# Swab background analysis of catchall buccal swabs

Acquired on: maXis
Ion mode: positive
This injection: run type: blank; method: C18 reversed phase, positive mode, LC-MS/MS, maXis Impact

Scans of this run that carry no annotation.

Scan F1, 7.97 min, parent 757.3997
757.400 / 100
755.447 / 3
754.446 / 2
644.008 / 1
307.082 / 1
241.092 / 2
239.092 / 1
223.081 / 3
177.115 / 1
147.104 / 1
115.079 / 1
103.075 / 2
89.059 / 2
57.965 / 1

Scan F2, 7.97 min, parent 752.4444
752.442 / 54
750.365 / 20
265.112 / 16
264.120 / 13
251.111 / 24
241.091 / 18
240.095 / 13
239.095 / 59
221.085 / 32
207.086 / 31
147.101 / 40
147.047 / 24
133.088 / 14
103.076 / 100

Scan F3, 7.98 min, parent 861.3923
861.390 / 100
859.505 / 7
302.062 / 7
301.059 / 9
300.061 / 7
299.064 / 10
297.049 / 5
283.050 / 9
281.051 / 5
265.076 / 4
227.892 / 4
148.107 / 5
147.104 / 8
103.075 / 12

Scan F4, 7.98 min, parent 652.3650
641.343 / 29
608.420 / 41
583.321 / 41
311.100 / 38
299.060 / 28
271.118 / 25
226.051 / 26
225.042 / 30
191.127 / 31
181.074 / 33
147.099 / 54
147.047 / 31
133.087 / 36
103.074 / 100

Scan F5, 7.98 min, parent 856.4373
856.435 / 20
853.451 / 20
852.966 / 18
535.335 / 15
301.062 / 17
299.061 / 100
282.056 / 18
281.050 / 31
254.099 / 14
172.094 / 17
147.099 / 21
133.086 / 22
103.075 / 61
89.062 / 14

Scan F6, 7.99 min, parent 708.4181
708.417 / 79
240.096 / 23
239.095 / 96
235.096 / 19
222.087 / 24
221.084 / 54
207.087 / 30
191.075 / 24
163.062 / 23
159.102 / 23
147.102 / 57
147.047 / 25
133.086 / 24
103.075 / 100

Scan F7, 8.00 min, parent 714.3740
714.375 / 100
711.423 / 2
521.306 / 1
504.003 / 2
341.009 / 2
326.022 / 1
223.086 / 2
221.087 / 1
214.048 / 1
177.112 / 1
172.096 / 1
164.929 / 1
110.047 / 1
103.075 / 1

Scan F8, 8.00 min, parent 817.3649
817.367 / 100
814.410 / 2
327.077 / 2
303.050 / 2
301.060 / 10
300.061 / 7
299.062 / 3
283.049 / 5
282.053 / 5
281.051 / 6
147.103 / 3
147.050 / 2
145.072 / 2
103.075 / 6

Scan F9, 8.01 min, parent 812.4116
812.412 / 22
369.106 / 6
323.101 / 5
301.058 / 14
300.061 / 38
299.062 / 100
283.047 / 9
282.051 / 19
281.051 / 52
191.126 / 6
147.101 / 9
133.084 / 7
103.076 / 21
89.061 / 6

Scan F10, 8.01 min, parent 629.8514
627.352 / 16
364.668 / 16
363.193 / 14
356.184 / 20
299.062 / 17
225.040 / 31
207.032 / 17
181.070 / 13
173.095 / 21
151.085 / 19
148.103 / 16
147.101 / 42
147.047 / 45
103.077 / 100

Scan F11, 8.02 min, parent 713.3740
713.374 / 100
711.540 / 1
711.423 / 2
710.416 / 2
702.413 / 1
241.094 / 1
240.094 / 2
224.089 / 1
223.084 / 2
222.089 / 1
148.048 / 1
103.076 / 3
103.023 / 1
89.061 / 1

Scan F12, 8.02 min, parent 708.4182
708.418 / 53
295.134 / 16
251.109 / 18
241.093 / 21
239.095 / 100
222.083 / 17
221.085 / 56
219.087 / 20
207.090 / 24
191.074 / 17
159.101 / 15
147.100 / 54
133.086 / 14
103.075 / 79

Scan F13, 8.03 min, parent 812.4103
812.413 / 23
416.042 / 10
415.041 / 10
323.097 / 12
301.057 / 9
300.062 / 19
299.062 / 100
282.053 / 24
281.050 / 63
279.175 / 8
147.102 / 14
147.049 / 15
133.087 / 15
103.076 / 37

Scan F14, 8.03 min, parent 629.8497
626.299 / 29
596.762 / 30
371.063 / 30
339.110 / 27
301.166 / 37
299.059 / 27
287.140 / 30
191.128 / 42
191.075 / 29
175.064 / 41
164.930 / 37
147.101 / 36
133.072 / 32
103.075 / 100

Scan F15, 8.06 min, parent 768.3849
768.385 / 19
429.271 / 3
302.061 / 3
301.061 / 14
300.063 / 28
299.062 / 100
284.048 / 3
283.049 / 6
282.052 / 12
281.053 / 49
177.114 / 7
147.104 / 9
133.085 / 7
103.076 / 12

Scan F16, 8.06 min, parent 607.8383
597.303 / 19
433.243 / 18
363.196 / 17
320.147 / 18
301.161 / 17
299.064 / 21
281.053 / 19
243.122 / 19
225.042 / 21
173.096 / 18
147.103 / 32
147.046 / 26
107.971 / 17
103.075 / 100

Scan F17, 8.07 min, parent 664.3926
664.392 / 38
662.319 / 20
265.113 / 15
251.113 / 31
241.095 / 21
240.097 / 32
239.096 / 61
221.085 / 57
219.088 / 16
207.087 / 30
159.106 / 15
147.102 / 25
147.048 / 36
103.076 / 100

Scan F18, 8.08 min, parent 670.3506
670.350 / 100
667.399 / 8
640.313 / 3
632.389 / 3
447.287 / 4
337.099 / 3
327.220 / 5
292.025 / 3
254.101 / 6
147.047 / 4
133.092 / 5
118.050 / 4
107.084 / 4
103.076 / 8

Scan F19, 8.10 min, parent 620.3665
618.785 / 18
618.285 / 23
558.016 / 37
541.009 / 17
540.005 / 100
477.990 / 39
475.994 / 19
455.987 / 21
415.972 / 15
413.978 / 20
393.972 / 28
239.094 / 20
221.085 / 15
103.075 / 21

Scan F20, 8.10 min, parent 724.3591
724.362 / 12
722.713 / 3
323.101 / 4
301.061 / 20
300.063 / 35
299.062 / 100
283.050 / 9
282.052 / 15
281.052 / 52
147.102 / 8
133.088 / 3
104.077 / 3
103.075 / 9
87.044 / 3

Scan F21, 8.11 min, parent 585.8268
495.282 / 21
418.249 / 22
362.185 / 23
342.159 / 24
311.097 / 21
301.059 / 22
299.063 / 22
281.054 / 20
251.061 / 26
233.124 / 20
225.043 / 42
189.097 / 27
147.104 / 21
103.076 / 100

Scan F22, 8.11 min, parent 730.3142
730.318 / 100
727.343 / 2
397.221 / 2
359.025 / 2
303.066 / 3
302.059 / 6
301.056 / 5
300.059 / 4
286.042 / 3
285.044 / 2
284.051 / 4
283.052 / 6
147.101 / 3
103.072 / 2

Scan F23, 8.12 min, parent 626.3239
626.324 / 100
624.032 / 12
623.383 / 2
623.031 / 38
622.024 / 2
542.010 / 3
541.014 / 5
476.987 / 2
456.991 / 2
352.957 / 2
331.947 / 2
177.119 / 2
133.084 / 2
103.075 / 2

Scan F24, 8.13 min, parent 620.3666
618.786 / 27
618.285 / 22
558.017 / 29
540.007 / 100
477.989 / 51
475.992 / 29
455.988 / 17
415.973 / 18
393.970 / 33
331.954 / 16
239.095 / 27
221.085 / 23
207.087 / 14
103.075 / 29

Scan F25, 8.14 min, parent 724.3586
724.358 / 9
301.060 / 16
300.062 / 34
299.061 / 100
283.049 / 12
282.053 / 17
281.052 / 33
221.136 / 5
177.110 / 7
151.091 / 5
148.105 / 6
147.102 / 15
109.867 / 6
103.077 / 17

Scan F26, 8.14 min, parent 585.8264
583.302 / 36
558.008 / 52
474.310 / 35
451.249 / 26
418.243 / 49
359.025 / 27
299.058 / 28
225.040 / 62
207.088 / 26
207.035 / 29
191.073 / 29
147.101 / 39
145.069 / 30
103.075 / 100

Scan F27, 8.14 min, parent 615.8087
597.544 / 82
588.313 / 81
451.248 / 82
384.027 / 61
381.087 / 61
359.131 / 63
195.111 / 98
173.103 / 66
147.101 / 69
105.082 / 69
103.075 / 100
90.977 / 64
89.062 / 66
77.007 / 69

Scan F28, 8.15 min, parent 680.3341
680.330 / 9
325.076 / 4
323.095 / 3
302.061 / 3
301.060 / 16
300.063 / 22
299.062 / 100
287.029 / 2
283.048 / 9
282.050 / 10
281.051 / 36
147.102 / 5
133.085 / 3
103.075 / 10

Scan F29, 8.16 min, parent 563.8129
482.175 / 19
345.187 / 20
301.159 / 19
299.059 / 42
243.117 / 19
226.050 / 29
225.044 / 23
219.087 / 30
195.047 / 18
181.071 / 21
147.104 / 31
147.046 / 33
133.090 / 19
103.077 / 100

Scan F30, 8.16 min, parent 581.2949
581.296 / 100
464.688 / 2
451.253 / 2
371.064 / 3
359.030 / 2
341.018 / 2
300.061 / 2
299.062 / 2
241.098 / 2
191.133 / 1
172.096 / 3
166.064 / 1
147.050 / 3
103.076 / 4

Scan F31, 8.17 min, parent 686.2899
686.290 / 100
684.334 / 2
683.330 / 2
575.487 / 3
302.064 / 5
301.059 / 6
300.058 / 3
285.043 / 4
284.049 / 6
283.049 / 3
282.054 / 2
147.101 / 2
103.075 / 4
101.070 / 3

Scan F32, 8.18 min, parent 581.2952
581.296 / 100
495.276 / 1
451.249 / 1
371.075 / 2
359.030 / 4
275.146 / 1
241.091 / 1
191.070 / 1
172.097 / 1
149.044 / 1
147.105 / 2
147.048 / 2
133.086 / 1
103.078 / 2

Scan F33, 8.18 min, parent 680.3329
680.335 / 8
539.378 / 2
306.264 / 2
302.064 / 3
301.062 / 11
300.063 / 35
299.061 / 100
284.045 / 3
283.046 / 6
282.053 / 10
281.052 / 32
145.072 / 3
133.089 / 3
103.076 / 15

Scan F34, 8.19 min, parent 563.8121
465.235 / 24
371.064 / 21
319.174 / 45
311.095 / 30
227.134 / 21
225.050 / 38
209.020 / 24
207.036 / 24
172.101 / 23
147.103 / 26
147.047 / 28
113.064 / 21
103.074 / 100
103.027 / 22

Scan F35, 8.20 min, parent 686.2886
686.290 / 100
684.331 / 23
683.816 / 17
599.729 / 17
597.453 / 14
562.353 / 16
495.273 / 17
357.855 / 16
326.831 / 13
309.173 / 16
147.101 / 17
127.039 / 13
108.971 / 13
103.075 / 18

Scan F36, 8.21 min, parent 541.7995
539.306 / 30
411.151 / 22
355.117 / 17
345.190 / 19
320.140 / 20
311.095 / 25
299.058 / 28
233.123 / 17
225.043 / 49
207.034 / 17
147.103 / 27
147.052 / 17
103.075 / 100
89.060 / 17

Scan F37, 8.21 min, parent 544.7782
544.779 / 100
481.177 / 12
343.227 / 9
342.664 / 8
329.654 / 7
311.101 / 7
301.161 / 11
227.041 / 8
185.088 / 7
184.893 / 9
181.071 / 8
149.047 / 8
147.099 / 10
103.075 / 25

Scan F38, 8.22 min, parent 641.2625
641.263 / 100
604.877 / 2
539.300 / 2
371.072 / 1
302.058 / 3
301.061 / 8
300.064 / 3
285.048 / 1
283.052 / 4
282.053 / 3
209.152 / 1
172.096 / 1
133.086 / 1
103.075 / 5

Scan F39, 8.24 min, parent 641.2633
641.262 / 100
519.258 / 4
371.061 / 2
354.912 / 2
302.059 / 2
301.060 / 11
300.058 / 3
299.062 / 7
283.052 / 5
282.054 / 7
281.056 / 3
254.100 / 3
205.009 / 2
103.078 / 4

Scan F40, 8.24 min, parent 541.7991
540.276 / 52
539.270 / 96
498.283 / 44
497.276 / 67
481.165 / 73
389.207 / 45
311.106 / 43
301.159 / 43
251.055 / 42
225.043 / 82
199.094 / 41
172.104 / 45
147.103 / 52
103.075 / 100

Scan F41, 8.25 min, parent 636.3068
539.310 / 5
520.255 / 5
519.259 / 14
389.216 / 6
301.060 / 27
300.061 / 24
299.062 / 100
283.048 / 8
282.051 / 12
281.051 / 60
147.099 / 7
121.032 / 5
104.089 / 5
103.078 / 13

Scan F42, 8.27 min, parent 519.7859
481.177 / 33
465.242 / 33
389.213 / 38
363.197 / 33
311.098 / 59
301.157 / 52
299.059 / 46
251.061 / 33
225.045 / 60
172.096 / 29
147.056 / 43
145.071 / 46
104.079 / 34
103.075 / 100

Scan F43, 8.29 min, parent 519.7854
481.168 / 48
451.248 / 31
433.231 / 32
311.100 / 29
254.098 / 29
226.043 / 34
225.044 / 79
207.032 / 37
173.095 / 37
147.045 / 37
135.964 / 28
133.087 / 53
103.075 / 100
77.009 / 27

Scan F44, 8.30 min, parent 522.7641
522.764 / 100
520.259 / 15
373.161 / 15
310.173 / 16
299.210 / 15
254.098 / 18
251.061 / 17
225.041 / 18
189.093 / 21
180.991 / 16
147.054 / 20
123.091 / 15
103.074 / 14
90.980 / 16

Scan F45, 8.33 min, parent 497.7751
481.178 / 93
442.216 / 41
441.216 / 45
422.218 / 40
410.651 / 41
345.182 / 70
309.123 / 39
299.059 / 64
225.043 / 100
189.092 / 58
172.100 / 56
147.046 / 48
103.076 / 80
77.009 / 37

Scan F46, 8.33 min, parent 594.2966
592.370 / 84
495.279 / 63
371.066 / 68
360.032 / 77
359.025 / 77
342.027 / 82
324.008 / 76
253.174 / 62
190.073 / 65
153.035 / 74
147.100 / 100
129.069 / 64
107.973 / 70
103.073 / 88

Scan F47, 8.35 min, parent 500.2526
500.252 / 100
381.188 / 20
311.093 / 18
280.125 / 13
269.209 / 16
254.098 / 19
253.061 / 13
226.050 / 14
186.113 / 21
172.096 / 31
151.086 / 22
104.079 / 18
103.073 / 34
101.071 / 15

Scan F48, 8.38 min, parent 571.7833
441.311 / 53
385.052 / 49
371.068 / 52
319.175 / 56
285.006 / 59
254.102 / 50
230.007 / 46
212.043 / 49
201.045 / 43
191.128 / 64
149.081 / 44
140.063 / 54
107.971 / 49
103.077 / 100

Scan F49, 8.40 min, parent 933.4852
933.485 / 100
930.525 / 4
930.234 / 3
827.391 / 3
696.135 / 3
390.852 / 3
296.144 / 3
264.245 / 3
208.038 / 3
173.095 / 4
147.103 / 4
147.049 / 6
105.082 / 3
103.075 / 6

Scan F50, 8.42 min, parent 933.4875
933.487 / 100
931.539 / 6
930.544 / 13
677.857 / 6
372.075 / 5
337.180 / 10
252.110 / 6
207.084 / 12
151.088 / 6
148.114 / 10
147.102 / 10
147.056 / 7
111.048 / 6
103.076 / 16

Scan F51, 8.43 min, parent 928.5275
928.529 / 51
621.304 / 16
337.187 / 27
309.158 / 22
295.144 / 20
251.113 / 18
241.041 / 15
225.046 / 25
207.086 / 23
195.112 / 16
191.126 / 27
147.103 / 98
145.072 / 15
103.075 / 100

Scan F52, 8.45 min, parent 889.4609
889.460 / 100
887.502 / 5
887.388 / 8
846.393 / 4
806.738 / 4
429.275 / 4
277.141 / 4
231.130 / 5
231.052 / 4
133.087 / 4
111.079 / 4
107.969 / 4
103.077 / 19
82.947 / 4

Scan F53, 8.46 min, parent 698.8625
698.865 / 100
597.403 / 19
553.297 / 21
399.102 / 20
271.131 / 24
248.110 / 20
194.082 / 20
186.109 / 26
184.894 / 42
179.114 / 22
172.095 / 59
168.117 / 19
103.075 / 47
103.001 / 20

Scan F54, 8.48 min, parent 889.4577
889.460 / 100
887.380 / 7
451.245 / 5
427.845 / 5
425.291 / 5
418.776 / 5
372.972 / 5
251.114 / 5
191.080 / 6
186.117 / 5
172.095 / 7
147.101 / 13
135.052 / 5
103.075 / 23

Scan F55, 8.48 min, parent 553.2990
553.304 / 100
551.374 / 6
550.633 / 9
452.280 / 7
451.295 / 6
424.276 / 6
423.282 / 5
265.017 / 5
172.094 / 6
171.821 / 6
164.923 / 5
147.051 / 5
123.121 / 6
103.077 / 5

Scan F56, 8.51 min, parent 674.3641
674.372 / 76
672.406 / 40
672.288 / 54
671.293 / 46
670.533 / 33
641.334 / 51
539.300 / 40
484.301 / 34
285.031 / 32
281.251 / 38
249.047 / 30
172.094 / 49
147.103 / 64
103.076 / 100

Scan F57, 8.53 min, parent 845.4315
845.431 / 100
806.083 / 3
685.844 / 4
680.419 / 4
620.288 / 4
404.754 / 5
403.119 / 4
166.094 / 3
160.107 / 3
158.086 / 4
151.086 / 3
124.091 / 4
103.076 / 12
89.062 / 4

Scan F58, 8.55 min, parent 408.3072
266.177 / 24
250.178 / 100
248.163 / 10
222.180 / 12
206.151 / 41
192.137 / 21
178.122 / 27
172.096 / 11
164.104 / 11
150.089 / 17
122.058 / 10
108.040 / 16
95.032 / 13
94.026 / 31

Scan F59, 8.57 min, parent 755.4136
752.465 / 25
495.279 / 31
363.197 / 23
309.277 / 27
299.060 / 33
235.150 / 29
225.043 / 25
188.098 / 27
173.096 / 41
172.099 / 23
151.084 / 44
149.068 / 23
147.102 / 83
103.076 / 100

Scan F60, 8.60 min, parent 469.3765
469.376 / 100
467.422 / 12
424.262 / 13
301.217 / 12
288.178 / 16
287.172 / 100
254.101 / 11
221.166 / 11
213.069 / 12
181.090 / 14
170.993 / 12
149.057 / 12
117.088 / 11
87.064 / 16
